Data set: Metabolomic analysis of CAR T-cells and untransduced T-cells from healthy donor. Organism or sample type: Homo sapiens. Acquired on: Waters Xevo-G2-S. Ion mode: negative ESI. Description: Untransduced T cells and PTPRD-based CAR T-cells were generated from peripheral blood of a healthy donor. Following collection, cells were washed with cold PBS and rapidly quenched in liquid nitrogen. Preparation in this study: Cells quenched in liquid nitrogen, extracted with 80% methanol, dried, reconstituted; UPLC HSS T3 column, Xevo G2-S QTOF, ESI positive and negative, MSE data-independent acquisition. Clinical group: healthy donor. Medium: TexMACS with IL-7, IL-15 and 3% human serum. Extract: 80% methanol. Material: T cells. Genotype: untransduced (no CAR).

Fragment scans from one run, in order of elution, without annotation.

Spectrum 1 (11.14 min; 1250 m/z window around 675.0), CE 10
"519.16","36";"397.24","39";"368.99","86";"325.19","50";"311.18","83";
"297.16","33";"279.14","39";"248.09","23";"218.99","26";"184.01","42";
"183.02","100";"174.96","58";"169.00","73";"146.97","19";"130.97","26";
"112.99","42";"99.93","58";"96.97","40"

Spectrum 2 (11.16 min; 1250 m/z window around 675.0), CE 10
"519.17","35";"397.24","41";"368.99","85";"325.19","53";"311.18","85";
"297.16","38";"279.14","36";"248.09","22";"218.99","25";"184.01","45";
"183.02","100";"174.96","58";"168.99","70";"146.97","22";"130.97","26";
"112.99","43";"99.93","59";"96.97","35"

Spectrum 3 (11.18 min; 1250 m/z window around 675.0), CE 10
"519.16","33";"397.24","42";"368.99","89";"325.19","53";"311.18","84";
"297.16","37";"279.14","26";"248.09","23";"218.99","26";"184.01","47";
"183.02","100";"174.96","56";"168.99","74";"146.97","20";"130.97","27";
"112.99","40";"99.93","59";"96.97","30"

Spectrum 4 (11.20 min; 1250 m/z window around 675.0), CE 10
"519.17","36";"397.24","41";"368.99","89";"325.19","51";"311.18","81";
"297.16","38";"265.15","24";"248.09","21";"218.99","26";"184.01","43";
"183.02","100";"174.96","54";"168.99","71";"146.97","19";"130.97","26";
"112.99","41";"99.93","58";"96.97","26"

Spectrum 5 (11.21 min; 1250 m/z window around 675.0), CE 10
"519.17","33";"397.24","39";"368.99","88";"339.21","19";"325.19","50";
"311.18","84";"297.16","37";"265.15","26";"248.09","21";"218.99","24";
"184.01","45";"183.02","100";"174.96","52";"168.99","67";"130.97","25";
"112.99","43";"99.93","58";"96.97","24"

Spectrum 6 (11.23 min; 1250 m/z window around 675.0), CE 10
"519.17","33";"397.24","39";"368.99","82";"325.19","50";"311.18","85";
"297.16","36";"248.09","21";"218.99","24";"184.01","44";"183.02","100";
"174.96","56";"168.99","69";"146.97","19";"130.97","27";"116.93","19";
"112.99","41";"99.93","58";"96.97","21"

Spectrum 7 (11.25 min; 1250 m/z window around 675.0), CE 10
"519.16","36";"397.24","40";"368.99","84";"325.19","48";"311.18","81";
"297.16","36";"236.11","24";"221.16","43";"220.15","24";"218.99","24";
"184.01","45";"183.02","100";"174.96","54";"169.00","68";"130.97","26";
"112.99","41";"99.93","54";"96.97","23"

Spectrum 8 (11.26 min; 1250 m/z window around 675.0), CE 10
"368.99","36";"361.17","22";"325.19","22";"311.18","35";"293.18","23";
"236.11","67";"222.16","17";"221.16","100";"220.15","57";"205.13","25";
"184.01","18";"183.02","41";"177.10","18";"174.96","22";"168.99","28";
"148.06","24";"112.99","17";"99.93","23"

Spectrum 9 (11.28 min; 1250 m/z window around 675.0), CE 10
"368.99","18";"361.17","23";"325.19","10";"320.07","14";"311.18","17";
"293.18","24";"237.12","12";"236.11","69";"222.16","16";"221.16","100";
"220.15","55";"205.13","23";"183.02","20";"177.10","17";"174.96","10";
"168.99","15";"148.06","19";"99.93","10"

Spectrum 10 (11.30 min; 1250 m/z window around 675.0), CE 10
"368.99","20";"361.17","24";"325.19","11";"320.07","13";"311.18","19";
"293.18","26";"237.12","12";"236.11","72";"222.16","17";"221.16","100";
"220.15","54";"205.13","21";"183.02","24";"177.10","16";"174.96","12";
"169.00","16";"148.06","17";"99.93","12"

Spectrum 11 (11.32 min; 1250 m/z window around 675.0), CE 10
"519.16","18";"397.24","21";"368.99","47";"361.17","27";"325.19","27";
"311.18","45";"293.18","28";"236.11","77";"221.16","100";"220.15","53";
"205.13","20";"184.01","22";"183.02","54";"174.96","29";"169.00","38";
"112.99","23";"99.93","29";"96.97","19"

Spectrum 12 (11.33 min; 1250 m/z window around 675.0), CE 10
"519.16","34";"397.24","36";"368.99","86";"325.19","49";"311.18","82";
"297.16","32";"236.11","46";"221.16","64";"220.15","32";"218.99","26";
"184.01","47";"183.02","100";"174.96","58";"168.99","71";"130.97","25";
"112.99","42";"99.93","54";"96.97","40"

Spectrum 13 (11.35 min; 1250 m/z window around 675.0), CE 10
"519.17","32";"397.24","36";"374.26","51";"368.99","99";"325.19","49";
"311.18","81";"297.16","35";"281.15","26";"279.14","30";"218.99","27";
"184.01","46";"183.02","100";"174.96","53";"169.00","79";"130.97","26";
"112.99","41";"99.93","58";"96.97","42"

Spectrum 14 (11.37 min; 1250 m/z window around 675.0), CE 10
"519.17","16";"412.98","15";"397.24","17";"375.26","26";"374.26","100";
"368.99","60";"325.19","25";"311.18","40";"297.16","16";"279.14","16";
"218.99","15";"184.01","20";"183.02","48";"174.96","27";"169.00","40";
"112.99","18";"99.93","30";"96.97","21"

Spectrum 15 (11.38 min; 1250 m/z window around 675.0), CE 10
"519.16","11";"412.98","11";"397.24","11";"375.26","26";"374.26","100";
"368.99","42";"325.19","16";"311.18","25";"297.16","10";"279.14","11";
"218.99","9";"184.01","14";"183.02","32";"174.96","17";"169.00","28";
"112.99","12";"99.93","20";"96.97","13"

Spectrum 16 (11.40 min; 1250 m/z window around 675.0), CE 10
"519.16","16";"412.98","15";"397.24","17";"375.26","26";"374.26","100";
"368.99","58";"325.19","23";"311.18","38";"297.16","15";"279.14","14";
"218.99","14";"184.01","21";"183.02","45";"174.96","24";"169.00","39";
"112.99","18";"99.93","28";"96.97","18"

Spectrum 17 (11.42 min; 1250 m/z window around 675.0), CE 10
"519.16","30";"412.98","21";"397.24","29";"374.26","79";"368.99","100";
"325.19","48";"311.18","71";"297.16","28";"248.09","20";"218.99","25";
"184.01","39";"183.02","90";"174.96","48";"169.00","71";"130.97","21";
"112.99","35";"99.93","53";"96.97","29"

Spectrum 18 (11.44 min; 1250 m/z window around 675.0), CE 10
"519.16","33";"397.24","34";"374.26","28";"368.99","96";"339.21","19";
"325.19","51";"311.18","86";"297.16","33";"248.09","18";"218.99","26";
"184.01","42";"183.02","100";"174.96","55";"169.00","73";"130.97","26";
"112.99","38";"99.93","56";"96.97","28"

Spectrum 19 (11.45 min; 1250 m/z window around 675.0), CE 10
"519.16","35";"397.24","31";"368.99","94";"339.21","19";"325.19","53";
"311.18","83";"297.16","33";"248.09","20";"218.99","24";"184.01","45";
"183.02","100";"174.96","52";"169.00","69";"130.97","23";"116.93","19";
"112.99","39";"99.93","52";"96.97","30"

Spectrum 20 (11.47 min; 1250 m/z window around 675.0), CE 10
"519.16","33";"397.24","31";"368.99","90";"339.21","17";"325.19","52";
"311.18","84";"297.16","32";"248.09","21";"218.99","25";"184.01","44";
"183.02","100";"174.96","55";"169.00","75";"146.97","18";"130.97","23";
"112.99","41";"99.93","53";"96.96","30"

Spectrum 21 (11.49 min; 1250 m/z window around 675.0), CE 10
"519.17","33";"397.24","31";"368.99","90";"325.19","53";"311.18","88";
"297.16","34";"279.14","19";"248.09","22";"218.99","25";"184.01","44";
"183.02","100";"174.96","55";"169.00","70";"146.97","20";"130.97","22";
"112.99","40";"99.93","54";"96.97","35"

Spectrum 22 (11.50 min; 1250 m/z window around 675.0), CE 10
"519.16","32";"397.24","29";"368.99","89";"339.21","19";"325.19","51";
"311.18","82";"297.16","30";"279.13","24";"218.99","24";"184.01","45";
"183.02","100";"174.96","51";"169.00","69";"146.97","19";"130.97","24";
"112.99","40";"99.93","51";"96.97","39"

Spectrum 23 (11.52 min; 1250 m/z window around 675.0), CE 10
"519.16","34";"397.24","30";"368.99","91";"339.21","20";"325.20","59";
"311.18","83";"297.16","32";"279.14","27";"270.22","33";"218.99","23";
"184.01","44";"183.02","100";"174.96","56";"169.00","71";"130.97","23";
"112.99","41";"99.93","52";"96.97","42"

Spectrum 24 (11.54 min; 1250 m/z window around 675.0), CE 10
"519.16","34";"397.24","30";"368.99","92";"325.20","57";"311.18","83";
"297.16","31";"281.15","21";"279.14","28";"270.22","30";"218.99","25";
"184.01","41";"183.02","100";"174.96","56";"169.00","71";"130.97","24";
"112.99","40";"99.93","52";"96.97","41"

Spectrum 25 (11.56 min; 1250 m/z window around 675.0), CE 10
"519.16","31";"397.24","27";"368.99","85";"325.19","51";"311.18","83";
"297.16","30";"281.15","20";"279.14","25";"218.99","25";"195.14","26";
"184.01","45";"183.02","100";"174.96","54";"169.00","71";"130.97","24";
"112.99","41";"99.93","53";"96.97","37"

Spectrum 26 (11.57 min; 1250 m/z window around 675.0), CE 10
"519.16","35";"397.24","30";"368.99","92";"325.19","55";"311.18","87";
"297.16","33";"248.09","20";"218.99","27";"195.15","41";"184.01","46";
"183.02","100";"174.96","58";"168.99","74";"146.97","20";"130.97","26";
"112.99","44";"99.93","56";"96.97","34"

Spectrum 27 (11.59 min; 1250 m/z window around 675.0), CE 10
"519.17","32";"397.24","26";"368.99","83";"325.19","49";"311.18","83";
"297.16","29";"248.09","19";"218.99","24";"195.14","27";"184.01","40";
"183.02","100";"174.96","54";"169.00","67";"130.97","24";"116.93","19";
"112.99","41";"99.93","49";"96.97","27"

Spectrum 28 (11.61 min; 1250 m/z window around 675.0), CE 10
"519.17","32";"397.24","27";"368.99","86";"339.21","20";"325.19","53";
"311.18","87";"297.16","32";"248.09","20";"232.10","31";"218.99","24";
"184.01","44";"183.02","100";"174.96","55";"169.00","72";"130.97","24";
"112.99","41";"99.93","51";"96.97","25"

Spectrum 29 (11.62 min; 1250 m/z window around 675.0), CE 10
"519.16","32";"397.24","26";"368.99","88";"325.19","52";"311.18","87";
"297.16","32";"248.09","20";"232.10","36";"218.99","25";"184.01","44";
"183.02","100";"174.96","54";"169.00","71";"146.97","19";"130.97","24";
"112.99","41";"99.93","52";"96.96","25"

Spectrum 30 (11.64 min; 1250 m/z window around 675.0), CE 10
"519.16","32";"397.24","23";"368.99","89";"339.21","19";"325.19","52";
"311.18","86";"297.16","31";"248.09","22";"232.11","28";"218.99","26";
"184.01","43";"183.02","100";"174.96","53";"169.00","70";"130.97","23";
"112.99","37";"99.93","49";"96.97","24"

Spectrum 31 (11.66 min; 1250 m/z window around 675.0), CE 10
"519.17","34";"397.24","24";"368.99","91";"331.26","20";"325.19","51";
"311.18","86";"297.16","32";"232.11","20";"218.99","25";"194.09","68";
"184.01","42";"183.02","100";"174.96","53";"168.99","72";"130.97","25";
"112.99","39";"99.93","49";"96.97","23"

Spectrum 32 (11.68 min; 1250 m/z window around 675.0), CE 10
"519.16","22";"397.24","15";"368.99","67";"331.26","30";"325.19","35";
"311.18","56";"297.16","22";"218.99","17";"195.09","14";"194.09","100";
"184.01","28";"183.02","67";"174.96","36";"169.00","51";"130.97","15";
"112.99","27";"99.93","33";"96.97","17"

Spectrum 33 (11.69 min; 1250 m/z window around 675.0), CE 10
"519.17","21";"397.24","15";"368.99","66";"339.21","13";"331.26","27";
"325.19","34";"311.18","56";"297.16","20";"218.99","19";"194.09","100";
"184.01","29";"183.02","67";"174.96","35";"169.00","50";"130.97","15";
"112.99","27";"99.93","32";"96.97","18"

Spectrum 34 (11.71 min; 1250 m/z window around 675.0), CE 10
"519.17","31";"397.24","19";"368.99","90";"331.26","20";"325.19","45";
"311.18","80";"297.16","30";"248.09","20";"218.99","25";"194.09","80";
"184.01","41";"183.02","100";"174.96","49";"168.99","73";"130.97","23";
"112.99","38";"99.93","46";"96.97","28"

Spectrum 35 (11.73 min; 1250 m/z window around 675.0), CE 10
"519.16","31";"397.24","20";"368.99","92";"339.21","20";"325.19","52";
"311.18","85";"297.16","30";"248.09","19";"218.99","25";"194.09","43";
"184.01","41";"183.02","100";"174.96","54";"168.99","72";"130.97","22";
"112.99","41";"99.93","49";"96.97","31"

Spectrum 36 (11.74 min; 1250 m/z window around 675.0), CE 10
"519.16","33";"397.24","20";"368.99","92";"339.21","19";"325.19","53";
"311.18","85";"297.16","31";"248.09","20";"218.99","24";"194.09","27";
"184.01","45";"183.02","100";"174.96","53";"169.00","72";"130.97","23";
"112.99","40";"99.93","51";"96.97","33"

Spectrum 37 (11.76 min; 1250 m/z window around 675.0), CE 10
"519.16","31";"397.24","19";"368.99","87";"339.21","19";"325.19","51";
"311.18","83";"297.16","32";"279.14","20";"218.99","24";"184.01","45";
"183.02","100";"174.96","52";"168.99","72";"146.97","19";"130.97","24";
"112.99","37";"99.93","47";"96.97","32"

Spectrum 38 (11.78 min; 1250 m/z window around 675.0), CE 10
"519.17","35";"397.24","19";"368.99","95";"339.21","21";"325.19","54";
"311.18","88";"297.16","32";"279.14","27";"218.99","26";"184.01","43";
"183.02","100";"174.96","55";"169.00","76";"146.97","19";"130.97","25";
"112.99","39";"99.93","51";"96.97","34"

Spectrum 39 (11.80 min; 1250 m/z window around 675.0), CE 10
"519.16","34";"397.24","17";"368.99","94";"339.21","20";"325.19","50";
"311.18","83";"297.16","29";"279.14","27";"248.09","21";"218.99","24";
"184.01","41";"183.02","100";"174.96","50";"168.99","71";"130.97","23";
"112.99","39";"99.93","48";"96.97","34"

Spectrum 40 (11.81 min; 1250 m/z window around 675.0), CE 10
"519.16","32";"368.99","89";"339.21","19";"325.19","53";"311.18","82";
"297.16","30";"279.14","24";"248.09","18";"218.99","25";"184.01","40";
"183.02","100";"174.96","51";"169.00","71";"146.97","17";"130.97","23";
"112.99","40";"99.93","46";"96.97","30"

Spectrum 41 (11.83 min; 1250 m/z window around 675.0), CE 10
"519.16","33";"368.99","91";"339.21","20";"325.19","51";"312.18","18";
"311.18","89";"297.16","31";"293.19","21";"279.14","20";"218.99","25";
"184.01","41";"183.02","100";"174.96","48";"169.00","74";"130.97","22";
"112.99","41";"99.93","48";"96.96","30"

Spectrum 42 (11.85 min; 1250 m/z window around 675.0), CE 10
"519.16","33";"368.99","93";"339.21","20";"325.20","53";"311.18","88";
"297.16","32";"293.19","31";"248.09","19";"218.99","26";"193.17","21";
"184.01","45";"183.02","100";"174.96","55";"169.00","72";"130.97","23";
"112.99","42";"99.93","49";"96.97","28"

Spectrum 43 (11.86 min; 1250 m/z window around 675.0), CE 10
"519.17","31";"368.99","92";"339.21","20";"325.19","50";"311.18","89";
"297.16","29";"293.19","34";"248.09","20";"218.99","24";"193.17","24";
"184.01","41";"183.02","100";"174.96","52";"169.00","73";"130.97","24";
"112.99","41";"99.93","45";"96.97","26"

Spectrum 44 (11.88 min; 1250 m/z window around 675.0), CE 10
"519.17","32";"368.99","91";"339.21","20";"325.19","51";"312.18","17";
"311.18","85";"297.16","33";"293.19","26";"248.09","19";"218.99","26";
"184.01","42";"183.02","100";"174.96","49";"169.00","73";"130.97","22";
"112.99","40";"99.93","47";"96.97","27"

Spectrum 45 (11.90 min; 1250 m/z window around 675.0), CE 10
"519.17","31";"368.99","92";"339.21","22";"325.19","52";"311.18","86";
"297.16","29";"293.19","21";"248.09","19";"218.99","24";"184.01","41";
"183.02","100";"174.96","50";"169.00","73";"146.97","19";"130.97","21";
"112.99","42";"99.93","47";"96.97","27"

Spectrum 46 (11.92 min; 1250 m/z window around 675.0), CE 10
"519.17","32";"368.99","92";"339.21","20";"325.20","52";"312.18","18";
"311.18","85";"297.16","32";"293.19","20";"248.09","22";"218.99","23";
"184.01","42";"183.02","100";"174.96","53";"169.00","72";"130.97","21";
"112.99","37";"99.93","47";"96.97","30"

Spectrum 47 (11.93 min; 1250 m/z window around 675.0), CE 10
"519.17","32";"368.99","91";"339.21","22";"325.19","53";"311.18","88";
"297.16","33";"293.19","18";"248.09","18";"218.99","25";"184.01","40";
"183.02","100";"174.96","52";"169.00","75";"146.97","18";"130.97","22";
"112.99","41";"99.93","48";"96.97","31"

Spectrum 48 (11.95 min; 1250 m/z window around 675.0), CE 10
"519.17","30";"368.99","92";"339.21","22";"325.19","53";"312.18","19";
"311.18","86";"297.16","31";"293.19","20";"248.09","19";"218.99","26";
"184.01","41";"183.02","100";"174.96","51";"169.00","73";"130.97","23";
"112.99","40";"99.93","48";"96.97","33"

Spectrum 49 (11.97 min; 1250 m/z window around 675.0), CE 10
"519.16","34";"368.99","100";"339.21","22";"325.19","54";"311.18","93";
"297.16","33";"293.19","23";"248.09","21";"218.99","26";"184.01","45";
"183.02","100";"174.96","52";"169.00","81";"146.97","18";"130.97","22";
"112.99","44";"99.93","50";"96.97","32"

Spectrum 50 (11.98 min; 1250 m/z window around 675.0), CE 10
"519.16","31";"368.99","97";"339.21","20";"325.19","53";"311.18","93";
"297.16","32";"293.19","23";"248.09","18";"218.99","27";"184.01","43";
"183.02","100";"174.96","52";"169.00","78";"146.97","18";"130.97","21";
"112.99","44";"99.93","47";"96.97","33"

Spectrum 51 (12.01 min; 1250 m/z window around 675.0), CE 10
"519.16","32";"368.99","94";"339.21","23";"325.19","50";"312.18","18";
"311.18","89";"297.16","32";"293.19","24";"218.99","25";"184.01","44";
"183.02","100";"174.96","54";"169.00","76";"146.97","18";"130.97","21";
"112.99","42";"99.93","47";"96.96","31"

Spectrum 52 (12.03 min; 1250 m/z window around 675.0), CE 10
"519.16","31";"368.99","90";"339.21","22";"325.19","51";"312.18","18";
"311.18","86";"297.16","29";"293.19","22";"248.09","18";"218.99","25";
"184.01","43";"183.02","100";"174.96","48";"169.00","75";"130.97","21";
"112.99","37";"99.93","45";"96.97","31"

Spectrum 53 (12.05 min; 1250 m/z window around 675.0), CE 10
"519.16","32";"368.99","92";"339.21","23";"325.19","49";"312.18","18";
"311.18","85";"297.16","29";"293.19","23";"248.09","17";"218.99","26";
"184.01","42";"183.02","100";"174.96","50";"169.00","72";"130.97","21";
"112.99","40";"99.93","43";"96.97","29"

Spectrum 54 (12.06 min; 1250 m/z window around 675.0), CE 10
"519.17","32";"368.99","100";"339.21","22";"325.19","53";"312.18","19";
"311.18","92";"297.16","33";"293.19","27";"248.09","20";"218.99","27";
"184.02","45";"183.02","100";"174.96","51";"168.99","77";"130.97","22";
"112.99","43";"99.93","47";"96.97","31"

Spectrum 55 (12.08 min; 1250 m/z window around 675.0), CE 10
"519.16","30";"368.99","90";"339.21","21";"325.19","52";"312.18","18";
"311.18","84";"297.16","30";"293.19","25";"248.09","19";"218.99","26";
"184.01","40";"183.02","100";"174.96","49";"168.99","73";"130.97","20";
"112.99","41";"99.93","43";"96.96","27"

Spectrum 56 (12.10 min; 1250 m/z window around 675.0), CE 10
"519.17","33";"368.99","100";"339.21","22";"325.19","55";"312.18","19";
"311.18","90";"297.16","33";"293.19","27";"248.09","20";"218.99","27";
"184.01","44";"183.02","100";"174.96","50";"169.00","81";"130.97","21";
"112.99","41";"99.93","45";"96.97","30"

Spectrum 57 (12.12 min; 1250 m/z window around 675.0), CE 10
"519.17","32";"368.99","97";"339.21","22";"325.19","54";"312.18","18";
"311.18","85";"297.16","32";"293.19","26";"248.09","18";"218.99","26";
"184.01","41";"183.02","100";"174.96","50";"169.00","78";"130.97","23";
"112.99","41";"99.93","44";"96.97","25"

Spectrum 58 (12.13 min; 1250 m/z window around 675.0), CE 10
"519.16","27";"368.99","100";"339.21","20";"325.19","48";"312.18","17";
"311.18","83";"297.16","27";"293.19","26";"248.09","17";"218.99","27";
"184.01","38";"183.02","92";"174.96","45";"169.00","76";"130.97","19";
"112.99","37";"99.93","39";"96.97","26"

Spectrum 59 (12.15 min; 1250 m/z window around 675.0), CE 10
"519.16","20";"412.98","26";"368.99","100";"339.21","16";"325.19","34";
"311.18","59";"297.16","20";"293.19","18";"248.09","13";"218.99","23";
"184.02","28";"183.02","65";"174.96","34";"169.00","66";"130.97","14";
"112.99","26";"99.93","27";"96.97","20"

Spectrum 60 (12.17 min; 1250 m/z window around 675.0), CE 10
"519.17","18";"431.20","19";"412.98","35";"368.99","100";"339.21","13";
"325.19","29";"311.18","51";"297.16","17";"293.19","17";"218.99","21";
"184.01","25";"183.02","60";"174.96","29";"169.00","61";"130.97","13";
"112.99","22";"99.93","24";"96.97","18"

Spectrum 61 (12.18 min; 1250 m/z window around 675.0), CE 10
"519.16","18";"431.20","16";"412.98","33";"368.99","100";"339.21","14";
"325.19","32";"311.18","55";"297.16","18";"293.19","18";"218.99","21";
"184.01","24";"183.02","59";"174.96","29";"169.00","60";"130.97","13";
"112.99","24";"99.93","25";"96.97","21"

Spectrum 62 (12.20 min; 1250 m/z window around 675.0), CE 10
"519.16","23";"412.98","25";"368.99","100";"339.21","18";"325.19","40";
"311.18","67";"297.16","24";"293.19","22";"279.14","16";"218.99","23";
"184.01","32";"183.02","77";"174.96","38";"169.00","63";"130.97","16";
"112.99","31";"99.93","31";"96.97","29"

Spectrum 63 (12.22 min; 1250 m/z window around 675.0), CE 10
"519.17","27";"412.98","18";"368.99","100";"339.21","22";"325.19","49";
"311.18","85";"297.16","28";"293.19","28";"279.14","22";"218.99","25";
"184.02","39";"183.02","96";"174.96","46";"169.00","75";"130.97","19";
"112.99","36";"99.93","39";"96.97","35"

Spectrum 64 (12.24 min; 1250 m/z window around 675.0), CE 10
"519.16","29";"368.99","100";"339.21","23";"325.19","55";"312.18","18";
"311.18","87";"297.16","30";"293.19","28";"279.13","22";"218.99","27";
"184.01","41";"183.02","100";"174.96","48";"169.00","79";"130.97","20";
"112.99","39";"99.93","39";"96.97","38"

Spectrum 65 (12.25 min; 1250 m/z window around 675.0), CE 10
"519.17","29";"368.99","100";"339.21","23";"325.19","53";"312.18","19";
"311.18","88";"297.16","30";"293.19","30";"279.14","19";"218.99","27";
"184.01","40";"183.02","99";"174.96","49";"169.00","80";"130.97","21";
"112.99","39";"99.93","37";"96.97","34"

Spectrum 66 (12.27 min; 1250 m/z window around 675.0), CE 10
"519.16","31";"368.99","100";"339.21","23";"325.19","52";"312.18","19";
"311.18","89";"297.16","32";"293.19","33";"248.09","17";"218.99","27";
"184.01","40";"183.02","98";"174.96","49";"169.00","78";"130.97","21";
"112.99","38";"99.93","36";"96.97","33"

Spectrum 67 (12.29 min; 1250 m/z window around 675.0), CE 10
"519.16","28";"368.99","100";"339.21","25";"325.19","52";"312.18","18";
"311.18","86";"297.16","31";"293.19","31";"248.09","18";"218.99","27";
"184.01","41";"183.02","98";"174.96","46";"169.00","81";"130.97","21";
"112.99","39";"99.93","35";"96.97","33"

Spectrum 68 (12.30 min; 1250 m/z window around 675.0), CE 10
"519.17","28";"368.99","100";"339.21","23";"325.19","52";"312.18","18";
"311.18","87";"297.16","31";"293.19","32";"248.09","17";"218.99","25";
"184.01","41";"183.02","99";"174.96","45";"169.00","79";"130.97","19";
"112.99","39";"99.93","34";"96.97","32"

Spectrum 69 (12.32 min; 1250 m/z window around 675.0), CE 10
"519.16","29";"368.99","99";"339.21","23";"325.19","51";"312.18","17";
"311.18","88";"297.16","31";"293.19","31";"248.09","16";"218.99","27";
"184.02","42";"183.02","100";"174.96","47";"169.00","81";"130.97","19";
"112.99","39";"99.93","33";"96.97","32"

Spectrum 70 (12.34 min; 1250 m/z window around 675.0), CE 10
"519.16","26";"368.99","98";"339.21","23";"325.19","51";"312.18","17";
"311.18","82";"297.16","30";"293.19","33";"248.09","16";"218.99","25";
"184.01","37";"183.02","100";"174.96","47";"169.00","75";"130.97","19";
"112.99","37";"99.93","33";"96.97","31"

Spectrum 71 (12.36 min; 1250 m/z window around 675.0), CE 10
"519.17","27";"368.99","94";"339.21","23";"325.19","49";"312.18","16";
"311.18","80";"297.16","30";"293.19","32";"248.09","16";"218.99","24";
"184.01","38";"183.02","100";"174.96","45";"169.00","75";"130.97","19";
"112.99","38";"99.93","31";"96.97","31"

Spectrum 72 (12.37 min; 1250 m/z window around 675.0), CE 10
"519.17","29";"368.99","100";"339.21","24";"325.19","54";"312.18","20";
"311.18","88";"297.16","31";"293.19","32";"248.09","18";"218.99","27";
"184.02","39";"183.02","100";"174.96","46";"169.00","80";"130.97","19";
"112.99","39";"99.93","33";"96.97","30"

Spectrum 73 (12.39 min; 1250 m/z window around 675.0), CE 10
"519.16","27";"368.99","100";"339.21","23";"325.19","50";"312.18","16";
"311.18","84";"297.16","28";"293.19","32";"248.09","16";"218.99","27";
"184.02","38";"183.02","97";"174.96","44";"169.00","79";"130.97","19";
"112.99","38";"99.93","29";"96.97","29"

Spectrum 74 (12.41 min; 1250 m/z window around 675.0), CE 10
"519.16","27";"368.99","100";"339.21","24";"325.19","53";"312.18","17";
"311.18","84";"297.16","30";"293.19","31";"218.99","27";"184.02","37";
"183.02","97";"174.96","45";"169.00","78";"130.97","18";"119.06","16";
"112.99","37";"99.93","29";"96.97","29"
